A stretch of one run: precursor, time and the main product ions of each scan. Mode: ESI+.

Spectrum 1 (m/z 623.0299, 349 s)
125.994 8
204.975 4
269.939 4
287.945 5
289.938 7
309.949 4
329.959 6
331.955 9
333.954 5
351.964 7
352.938 6
353.962 6
373.963 6
393.968 20
411.979 4
413.977 16
415.970 13
455.985 24
457.987 5
475.993 19
477.001 4
477.988 38
478.996 6
540.005 100
541.002 12
558.014 38
559.020 5
623.033 82

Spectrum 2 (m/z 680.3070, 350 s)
108.016 2
133.082 2
147.076 2
149.097 2
152.041 2
166.016 3
177.025 2
209.129 2
210.044 44
233.158 3
233.192 3
241.116 2
254.038 2
254.073 3
270.975 2
277.216 4
278.213 2
298.094 2
350.895 2
368.361 2
555.041 2
560.251 2
568.250 2
568.302 2
640.973 2
677.288 2
680.307 100

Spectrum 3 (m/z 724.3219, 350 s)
146.989 40
193.019 37
338.201 38
542.438 36
542.487 100
666.497 43
697.827 36

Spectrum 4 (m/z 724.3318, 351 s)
205.058 1
210.020 1
210.040 2
232.097 1
265.081 1
270.000 1
283.169 1
383.224 1
402.089 1
518.270 1
518.320 1
542.487 1
543.474 1
607.230 1
666.450 1
667.488 1
701.208 1
721.320 1
722.313 1
724.329 100

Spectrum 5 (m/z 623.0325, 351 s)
125.993 5
204.975 7
245.944 5
267.950 5
269.940 4
287.949 4
289.943 6
291.937 5
311.954 5
329.959 6
331.956 15
333.950 5
351.961 9
353.949 5
393.972 24
395.966 6
413.976 16
415.975 16
416.964 4
455.982 26
457.982 9
475.996 27
477.990 41
478.977 7
540.005 100
541.008 12
558.012 31
623.030 90

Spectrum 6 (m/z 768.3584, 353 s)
104.103 1
184.082 1
210.045 1
227.132 1
342.085 1
419.097 1
459.246 1
518.296 2
747.379 1
768.357 100

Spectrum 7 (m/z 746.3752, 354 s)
128.113 1
135.002 2
138.022 2
212.040 3
276.865 2
364.088 3
365.250 1
382.112 3
408.123 2
426.143 4
452.137 2
459.255 2
459.785 1
470.176 1
493.286 1
547.113 2
581.364 16
582.352 3
583.368 2
592.258 1
620.318 3
620.380 3
634.250 3
634.290 2
684.939 1
746.378 100

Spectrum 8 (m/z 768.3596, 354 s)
133.078 1
136.006 2
147.087 2
152.043 1
165.094 2
184.026 1
209.847 1
210.044 27
211.045 4
212.038 4
233.139 1
233.196 5
234.195 2
254.032 1
254.074 3
255.084 1
277.216 3
278.221 3
298.100 1
299.099 1
300.103 1
321.234 1
342.121 2
386.131 1
459.253 2
656.295 3
748.337 1
768.360 100

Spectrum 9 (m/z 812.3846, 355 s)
145.067 1
184.073 1
189.973 1
210.046 1
226.943 1
288.923 1
300.985 1
386.080 1
428.122 1
432.737 1
518.324 1
546.289 1
618.804 1
652.071 1
768.353 1
791.405 2
792.405 2
793.402 1
812.385 100

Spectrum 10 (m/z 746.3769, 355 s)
149.058 5
215.070 6
226.957 5
419.887 6
426.136 6
461.083 6
469.242 6
518.314 5
543.506 7
581.357 14
620.360 6
634.246 6
680.309 6
746.375 100

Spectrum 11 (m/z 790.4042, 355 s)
165.089 2
184.070 5
185.077 3
210.047 7
211.048 2
256.062 4
364.109 5
365.102 2
382.113 5
408.132 6
453.161 3
470.163 2
496.198 3
514.915 3
518.315 5
625.382 11
626.411 3
664.388 3
665.378 2
666.416 2
679.284 2
770.401 2
790.401 100

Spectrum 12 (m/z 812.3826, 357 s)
108.014 2
138.024 2
138.071 2
147.082 2
149.020 2
149.098 2
177.014 2
184.074 6
185.082 2
191.112 3
192.011 2
210.046 10
212.042 4
233.158 2
233.185 6
242.918 2
254.074 4
277.205 2
304.826 2
342.105 2
403.012 2
404.168 3
700.328 2
791.415 2
792.302 2
792.422 2
793.419 2
812.386 100

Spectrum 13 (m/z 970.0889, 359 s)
349.062 100
350.062 24
367.060 4
390.087 4
644.019 20
644.999 5
900.448 3

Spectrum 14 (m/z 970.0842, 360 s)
104.118 7
135.008 7
177.008 6
348.987 6
349.062 100
350.064 18
350.985 5
445.254 5
477.169 4
502.317 5
504.290 5
504.343 5
505.357 6
544.266 6
562.243 4
644.011 25
713.878 4
725.443 5
967.512 4

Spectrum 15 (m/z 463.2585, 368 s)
121.040 7
121.066 33
133.087 9
135.003 7
135.085 10
149.022 7
164.124 8
201.165 8
203.176 8
233.196 11
260.124 9
275.124 8
277.132 9
277.217 7
292.292 10
293.301 7
301.133 8
315.194 7
359.225 7
405.263 9
407.177 9
434.153 7
451.220 11
461.253 10
463.260 100

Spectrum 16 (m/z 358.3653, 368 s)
102.091 7
106.086 12
119.051 10
148.117 5
149.135 6
177.019 6
340.356 14
358.364 100

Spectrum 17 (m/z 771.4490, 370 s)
705.383 1
713.445 1
771.449 100

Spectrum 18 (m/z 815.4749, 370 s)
103.039 1
184.056 1
184.077 2
270.976 1
749.283 1
749.398 3
750.420 2
757.466 1
758.468 1
811.559 1
813.489 1
815.475 100

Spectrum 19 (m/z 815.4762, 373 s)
134.088 2
158.965 3
177.112 3
184.076 9
365.210 2
407.186 3
542.490 2
728.887 2
749.371 2
815.474 100

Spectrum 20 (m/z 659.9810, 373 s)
103.033 100
160.974 46
165.092 73
175.095 62
200.958 53
233.168 49
233.195 64
271.163 46
276.135 44
277.219 93
313.168 46
373.131 41
408.979 41

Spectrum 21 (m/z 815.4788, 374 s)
135.001 6
183.963 4
184.070 21
200.949 4
217.118 4
240.186 6
286.072 4
365.207 5
526.762 4
815.483 100

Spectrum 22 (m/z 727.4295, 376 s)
135.000 5
146.984 6
147.991 4
157.059 4
165.002 4
175.965 4
184.073 13
216.099 4
262.927 6
542.491 31
543.495 9
544.487 5
666.432 6
666.477 13
667.483 12
669.438 6
725.552 5
727.425 100

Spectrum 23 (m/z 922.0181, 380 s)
135.004 5
231.118 4
301.083 6
301.139 100
302.149 14
303.142 6
526.282 5
546.359 3
569.342 4
643.995 10
922.022 23

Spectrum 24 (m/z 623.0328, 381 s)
125.993 4
245.941 4
269.938 6
287.948 5
288.936 5
289.935 6
331.951 12
349.966 4
351.960 10
353.951 6
371.966 4
393.914 4
393.970 25
395.966 4
411.977 4
413.976 16
415.972 14
416.966 7
455.985 19
457.967 6
475.992 25
477.940 13
477.988 40
540.007 100
541.011 11
558.019 38
559.009 4
623.034 84

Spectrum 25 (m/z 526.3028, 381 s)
98.923 4
104.109 5
125.001 6
134.989 4
167.981 8
173.032 4
184.074 100
185.082 11
185.993 5
256.268 4
341.230 5
341.303 38
342.308 10
415.046 5
465.158 7
465.230 6
466.202 5
483.182 4
506.359 4
526.296 11

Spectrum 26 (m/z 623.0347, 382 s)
125.995 5
204.971 4
248.979 5
289.945 10
292.921 5
329.954 6
331.954 12
333.947 4
351.950 7
353.952 6
373.967 6
391.974 7
393.974 26
395.963 5
413.977 13
415.972 14
455.990 20
457.987 7
475.990 22
477.904 5
477.991 43
478.980 6
494.010 6
540.006 94
541.006 14
558.020 35
559.023 4
623.034 100

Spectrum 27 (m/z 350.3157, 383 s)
114.043 4
126.067 8
139.079 12
184.073 33
213.000 4
216.984 4
264.268 18
280.300 10
281.308 9
322.322 5
324.221 4
350.315 100

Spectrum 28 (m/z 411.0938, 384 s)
226.055 7
227.016 3
411.089 100

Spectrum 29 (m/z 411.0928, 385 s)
216.934 5
224.073 6
225.036 9
227.050 5
339.205 4
371.766 4
411.095 100

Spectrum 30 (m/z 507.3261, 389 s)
184.075 5
339.301 4
418.987 4
507.329 100

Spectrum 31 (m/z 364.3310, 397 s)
124.051 8
126.045 3
126.068 8
139.044 3
139.078 18
294.320 3
336.332 4
364.333 100

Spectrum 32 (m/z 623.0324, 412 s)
245.945 7
269.936 6
287.950 7
289.945 13
290.926 6
291.937 6
329.942 7
331.952 13
333.950 6
349.963 6
351.960 11
373.965 9
393.971 34
395.972 6
413.979 21
415.970 21
455.985 23
457.987 11
475.992 25
477.909 5
477.987 42
478.987 6
540.005 100
541.003 10
558.018 36
559.026 5
602.022 6
623.035 85

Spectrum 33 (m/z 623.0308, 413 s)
267.942 6
269.939 5
289.944 12
291.939 7
309.950 7
311.949 5
329.956 5
331.954 15
333.949 5
351.959 12
353.960 5
354.942 5
371.964 4
373.964 6
393.970 27
413.976 20
415.971 21
416.965 7
455.986 20
457.978 7
475.988 18
477.988 41
478.984 5
539.905 6
540.004 100
541.007 14
558.016 34
623.032 82

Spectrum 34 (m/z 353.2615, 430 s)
109.105 5
119.050 6
123.122 5
125.003 24
151.080 7
184.072 100
185.082 5
256.266 12
264.266 62
265.270 11

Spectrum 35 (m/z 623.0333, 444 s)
247.940 5
287.951 5
289.940 8
291.912 4
291.937 8
311.950 6
329.960 9
331.952 13
333.954 6
351.958 14
371.972 5
373.959 5
393.968 24
395.977 7
413.974 19
415.969 14
416.960 5
455.983 22
457.985 8
475.993 26
476.975 5
477.991 54
478.979 9
540.006 100
540.999 14
558.017 36
559.031 5
623.034 87

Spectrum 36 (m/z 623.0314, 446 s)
204.976 5
269.931 8
274.938 5
289.939 7
291.932 6
309.952 7
311.952 6
331.951 13
332.936 5
333.953 7
351.967 10
352.944 6
353.950 7
373.970 5
391.979 4
393.972 26
395.969 5
413.968 13
415.973 13
455.991 20
457.987 11
475.995 20
477.991 36
478.971 6
540.006 100
541.010 13
558.017 30
623.029 65

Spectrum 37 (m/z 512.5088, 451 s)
105.071 5
228.247 6
256.266 100
257.264 16
274.219 6
274.269 11
283.268 76
284.261 17

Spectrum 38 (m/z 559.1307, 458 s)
106.949 1
158.963 1
190.914 1
226.936 1
227.043 2
287.004 1
357.068 2
358.072 1
559.130 100

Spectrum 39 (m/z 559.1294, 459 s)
226.953 3
242.895 2
288.931 2
520.138 2
559.132 100

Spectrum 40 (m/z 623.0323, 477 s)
267.949 6
269.928 7
287.948 6
289.948 11
291.943 10
309.931 6
331.953 16
351.958 11
353.958 6
373.965 6
391.989 7
393.964 23
411.979 5
413.983 11
414.953 6
415.973 22
455.986 17
457.983 6
475.984 14
477.926 9
477.990 41
478.974 5
539.893 8
540.005 100
541.007 15
558.016 27
558.988 5
623.030 92

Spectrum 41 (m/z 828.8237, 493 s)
147.120 4
158.963 7
162.058 4
172.041 4
184.074 100
185.081 10
200.955 5
216.922 19
219.206 5
226.952 20
234.941 4
278.925 4
286.964 5
305.978 4
318.856 5
352.918 13
362.930 4
372.827 4
380.863 4
396.964 5
420.898 11
437.188 8
488.917 4
568.863 4
767.520 4

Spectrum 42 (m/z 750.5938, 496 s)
135.003 5
135.125 4
146.991 5
184.075 10
189.011 6
200.956 11
216.924 5
226.950 9
301.138 8
302.141 3
352.870 6
360.331 6
368.900 4
413.179 6
413.266 100
414.213 6
414.268 22
415.282 5
454.283 6
467.243 3
497.382 4

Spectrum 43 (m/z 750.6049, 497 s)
158.943 6
158.966 16
174.955 7
184.888 7
216.925 5
216.945 6
226.956 20
301.127 6
352.889 7
361.862 5
413.168 7
413.264 100
414.208 6
414.271 39
415.269 8
416.691 5
422.941 6
459.129 5
547.901 8
569.408 5
570.514 6

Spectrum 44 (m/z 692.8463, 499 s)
158.963 8
184.077 100
185.040 3
185.080 6
200.951 10
216.923 16
218.920 4
226.951 23
242.941 4
310.938 4
352.919 6
360.323 5
420.877 4
689.476 3
690.522 4

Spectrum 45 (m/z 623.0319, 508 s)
158.962 12
200.957 13
226.959 10
247.913 6
267.948 6
287.948 6
288.932 6
289.948 7
331.953 22
351.952 13
391.982 7
393.970 24
413.964 11
415.976 19
455.941 9
455.975 25
457.978 10
475.958 13
475.997 24
477.987 46
478.990 8
519.999 6
540.008 100
541.010 19
557.963 6
558.016 32
602.009 7
623.031 70

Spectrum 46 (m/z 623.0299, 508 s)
200.951 8
216.922 12
226.953 11
248.896 6
254.922 7
269.933 7
284.839 8
289.948 14
291.932 6
331.951 16
351.946 9
353.953 10
373.955 7
375.968 7
391.977 8
393.968 33
395.957 10
413.973 23
415.973 19
455.936 8
455.993 22
457.978 8
475.994 33
477.995 44
540.006 91
540.994 8
558.015 27
623.027 100

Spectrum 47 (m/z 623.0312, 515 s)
200.958 8
204.968 8
206.972 7
216.921 14
216.936 12
226.952 23
269.940 8
289.946 12
311.946 12
329.954 8
331.946 19
333.938 10
351.962 18
352.936 8
354.943 8
393.975 23
411.976 8
413.976 22
414.960 11
415.965 18
455.988 26
457.985 15
475.987 44
477.986 67
540.005 100
541.020 12
558.015 30
623.034 92

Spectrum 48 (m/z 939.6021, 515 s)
135.005 2
158.939 1
158.960 1
200.949 3
226.920 1
226.949 6
305.991 1
321.102 1
326.859 1
336.898 1
336.926 1
362.931 2
367.084 1
367.252 1
394.876 1
404.914 1
430.915 1
528.958 1
530.834 1
661.432 1
737.021 1
873.686 1
936.650 1
936.772 1
937.559 3
937.609 2
937.717 2
939.595 100

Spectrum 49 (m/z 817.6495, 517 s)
139.110 4
145.083 4
158.957 7
184.074 100
185.077 6
200.949 6
216.938 6
226.951 22
237.123 7
237.149 4
241.143 5
244.951 4
270.918 4
276.936 4
352.892 6
362.945 4
428.914 4
430.843 4
452.853 4
477.384 4
514.809 3
537.306 4
561.420 7
562.417 4
582.778 4
599.513 4
815.613 13
817.661 36

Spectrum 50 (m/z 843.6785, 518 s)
158.972 16
174.931 6
174.960 8
184.074 100
185.071 6
200.954 48
226.950 33
232.917 6
241.103 7
242.946 7
267.124 14
269.188 6
270.969 9
294.871 5
297.171 7
310.931 8
321.223 6
368.896 11
378.927 9
404.887 6
504.865 10
535.436 6
561.375 5
589.353 7
589.470 6
598.787 9
773.641 6
841.654 20

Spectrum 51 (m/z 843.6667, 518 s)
109.106 10
135.005 9
158.964 11
184.050 30
184.075 100
200.954 39
226.910 6
226.954 33
244.991 6
267.121 10
269.175 8
286.190 6
310.931 8
312.830 5
320.874 6
326.913 7
336.927 14
337.932 8
362.930 6
364.891 5
368.871 8
394.870 6
436.889 6
446.914 6
448.822 6
504.866 8
561.390 17
841.709 6

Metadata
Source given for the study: animalia
MS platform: maXis
Preparation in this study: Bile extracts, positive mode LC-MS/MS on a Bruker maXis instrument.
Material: bile
Method: positive mode LC-MS/MS, maXis
Dataset: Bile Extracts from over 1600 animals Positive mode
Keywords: Bile Acids, Animals, Bile Salts
Repository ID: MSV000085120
